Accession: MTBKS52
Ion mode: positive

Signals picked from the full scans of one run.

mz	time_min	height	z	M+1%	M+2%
505.266	11.64	4.6e1	-	-	-
100.510	11.64	3.9e1	-	-	-
144.999	11.64	6.1e0	-	-	-
547.369	11.64	3.0e1	-	-	-
471.113	11.64	1.2e1	-	-	-
100.016	11.64	8.1e0	-	-	-
101.509	11.64	5.9e0	-	-	-
235.164	11.64	5.1e0	-	-	-
554.137	11.64	4.1e0	-	-	-
113.018	11.65	2.1e1	-	-	-
114.082	11.66	8.9e0	-	-	-
527.247	11.67	9.7e1	-	-	-
568.225	11.67	3.7e1	-	-	-
478.315	11.68	1.9e1	-	-	-
302.975	11.68	1.5e1	-	-	-
1010.471	11.68	6.1e0	-	-	-
529.260	11.69	1.1e2	-	-	-
141.959	11.69	4.4e1	-	-	-
243.213	11.69	2.9e1	-	-	-
101.077	11.70	1.5e1	-	-	-
527.237	11.70	9.2e1	-	-	-
143.968	11.70	3.8e1	-	-	-
112.517	11.70	2.2e1	-	-	-
564.198	11.70	1.5e1	-	-	-
558.173	11.71	3.6e1	-	-	-
145.952	11.71	2.2e1	-	-	-
1013.594	11.71	2.0e1	-	-	-
507.277	11.73	1.1e2	-	-	-
561.196	11.73	5.4e1	-	-	-
159.972	11.73	1.3e1	-	-	-
241.208	11.74	6.1e0	-	-	-
178.997	11.75	9.1e0	-	-	-
101.070	11.75	1.6e1	-	-	-
535.201	11.75	8.3e0	-	-	-
158.968	11.76	7.5e1	-	-	-
141.964	11.76	6.4e1	-	-	-
113.965	11.76	5.1e1	-	-	-
186.971	11.77	4.3e1	-	-	-
259.205	11.77	1.7e1	-	-	-
126.969	11.79	1.2e1	-	-	-
138.967	11.79	1.1e1	-	-	-
141.968	11.80	8.1e1	-	-	-
580.294	11.80	4.8e1	-	-	-
634.217	11.81	1.5e1	-	-	-
128.958	11.81	3.0e1	-	-	-
112.963	11.81	1.7e1	-	-	-
471.138	11.81	1.4e1	-	-	-
125.965	11.81	1.1e1	-	-	-
101.011	11.81	9.1e0	-	-	-
241.886	11.82	2.2e1	-	-	-
169.985	11.83	9.1e0	-	-	-
496.343	11.85	1.2e2	-	-	-
632.233	11.86	1.6e1	-	-	-
571.187	11.88	5.1e0	-	-	-
130.972	11.89	2.8e1	-	-	-
108.968	11.89	9.1e0	-	-	-
152.997	11.89	4.1e0	-	-	-
115.965	11.90	3.0e1	-	-	-
599.332	11.91	1.3e1	-	-	-
101.506	11.91	1.0e1	-	-	-
128.955	11.92	3.6e1	-	-	-
184.990	11.92	4.4e1	-	-	-
653.226	11.92	2.7e1	-	-	-
165.991	11.92	1.7e1	-	-	-
144.988	11.92	1.0e1	-	-	-
158.965	11.93	7.4e1	-	-	-
111.522	11.93	4.6e1	-	-	-
616.468	11.93	2.5e1	-	-	-
101.075	11.93	1.6e1	-	-	-
579.305	11.94	9.7e1	-	-	-
169.981	11.94	1.3e1	-	-	-
139.030	11.94	8.1e0	-	-	-
597.311	11.95	1.1e2	-	-	-
533.375	11.95	6.0e1	-	-	-
498.398	11.95	4.6e1	-	-	-
138.984	11.95	1.3e1	-	-	-
587.450	11.95	6.1e0	-	-	-
143.967	11.96	4.5e1	-	-	-
117.964	11.96	1.7e1	-	-	-
158.971	11.97	6.3e1	-	-	-
126.975	11.97	1.0e1	-	-	-
102.089	11.97	6.1e0	-	-	-
338.276	11.97	3.3e1	-	-	-
586.443	11.97	1.2e1	-	-	-
114.973	11.98	1.1e1	-	-	-
141.969	12.00	8.0e1	-	-	-
467.363	12.01	5.7e1	-	-	-
184.994	12.01	4.7e1	-	-	-
110.020	12.01	4.6e1	-	-	-
156.987	12.01	2.2e1	-	-	-
599.438	12.01	1.1e1	-	-	-
528.415	12.02	1.2e2	-	-	-
291.256	12.02	9.0e1	-	-	-
533.365	12.02	7.0e1	-	-	-
577.412	12.02	3.4e1	-	-	-
113.018	12.02	2.9e1	-	-	-
140.998	12.02	2.7e1	-	-	-
101.078	12.02	1.1e1	-	-	-
490.350	12.02	4.5e1	-	-	-
459.340	12.03	6.3e1	-	-	-
547.370	12.03	1.5e1	-	-	-
478.305	12.03	1.5e1	-	-	-
331.290	12.03	1.1e1	-	-	-
102.510	12.03	9.1e0	-	-	-
153.976	12.03	7.9e0	-	-	-
423.342	12.04	1.1e2	-	-	-
366.331	12.04	1.1e2	-	-	-
410.354	12.04	9.8e1	-	-	-
455.207	12.04	5.5e1	-	-	-
489.169	12.05	3.6e1	-	-	-
491.153	12.06	1.6e1	-	-	-
489.150	12.07	3.8e1	-	-	-
128.953	12.07	3.7e1	-	-	-
424.351	12.08	4.8e1	-	-	-
138.969	12.08	8.4e0	-	-	-
436.290	12.10	4.6e1	-	-	-
393.327	12.10	4.3e1	-	-	-
182.971	12.10	4.2e1	-	-	-
115.970	12.10	3.0e1	-	-	-
153.954	12.10	1.1e1	-	-	-
141.966	12.11	6.4e1	-	-	-
101.508	12.12	1.1e1	-	-	-
117.958	12.13	1.3e1	-	-	-
499.724	12.13	7.1e0	-	-	-
371.278	12.13	1.1e2	-	-	-
349.304	12.13	5.9e1	-	-	-
530.261	12.13	1.3e1	-	-	-
518.321	12.14	7.4e1	-	-	-
327.258	12.14	6.3e1	-	-	-
184.989	12.14	4.6e1	-	-	-
144.982	12.14	1.2e1	-	-	-
433.239	12.15	1.0e2	-	-	-
560.187	12.16	1.2e1	-	-	-
111.981	12.16	1.1e1	-	-	-
158.972	12.17	5.4e1	-	-	-
620.437	12.17	1.6e1	-	-	-
472.303	12.18	9.1e0	-	-	-
108.960	12.18	9.1e0	-	-	-
163.997	12.18	8.1e0	-	-	-
155.973	12.19	6.1e0	-	-	-
141.003	12.19	3.5e1	-	-	-
355.294	12.19	1.2e1	-	-	-
371.286	12.20	1.0e2	-	-	-
327.254	12.20	8.8e1	-	-	-
113.962	12.20	4.4e1	-	-	-
112.522	12.20	2.3e1	-	-	-
112.967	12.21	6.1e0	-	-	-
449.295	12.22	5.3e1	-	-	-
524.337	12.22	2.1e1	-	-	-
503.379	12.22	1.3e1	-	-	-
111.976	12.22	9.3e0	-	-	-
146.981	12.22	5.6e0	-	-	-
143.965	12.23	4.4e1	-	-	-
112.952	12.23	9.1e0	-	-	-
139.992	12.24	6.5e1	-	-	-
182.973	12.24	5.6e1	-	-	-
405.260	12.25	3.7e1	-	-	-
154.968	12.25	2.5e1	-	-	-
112.516	12.25	1.8e1	-	-	-
145.960	12.26	2.2e1	-	-	-
110.520	12.26	7.6e0	-	-	-
229.165	12.27	5.1e0	-	-	-
141.009	12.28	2.2e1	-	-	-
169.966	12.28	8.1e0	-	-	-
111.523	12.29	4.6e1	-	-	-
450.283	12.29	1.3e1	-	-	-
183.966	12.29	1.3e1	-	-	-
100.013	12.29	1.3e1	-	-	-
101.509	12.30	1.1e1	-	-	-
151.998	12.30	7.1e0	-	-	-
286.900	12.30	6.1e0	-	-	-
100.510	12.31	5.7e1	-	-	-
110.021	12.31	4.4e1	-	-	-
128.954	12.31	2.6e1	-	-	-
434.229	12.31	1.3e1	-	-	-
114.016	12.31	8.7e0	-	-	-
101.012	12.31	7.3e0	-	-	-
158.968	12.32	5.9e1	-	-	-
101.966	12.32	6.1e0	-	-	-
109.523	12.32	5.1e0	-	-	-
138.979	12.33	1.0e1	-	-	-
113.017	12.34	3.4e1	-	-	-
114.075	12.34	1.0e1	-	-	-
115.968	12.35	3.3e1	-	-	-
313.913	12.35	8.1e0	-	-	-
435.251	12.35	6.1e0	-	-	-
223.992	12.36	3.6e1	-	-	-
137.967	12.36	2.4e1	-	-	-
149.985	12.37	1.7e1	-	-	-
456.206	12.37	1.0e1	-	-	-
100.965	12.37	6.0e0	-	-	-
289.890	12.37	5.1e0	-	-	-
126.973	12.38	1.1e1	-	-	-
291.904	12.39	6.1e0	-	-	-
141.974	12.40	6.3e1	-	-	-
242.903	12.40	4.1e0	-	-	-
184.992	12.41	6.1e1	-	-	-
100.511	12.41	5.4e1	-	-	-
110.020	12.41	4.4e1	-	-	-
124.953	12.41	8.3e0	-	-	-
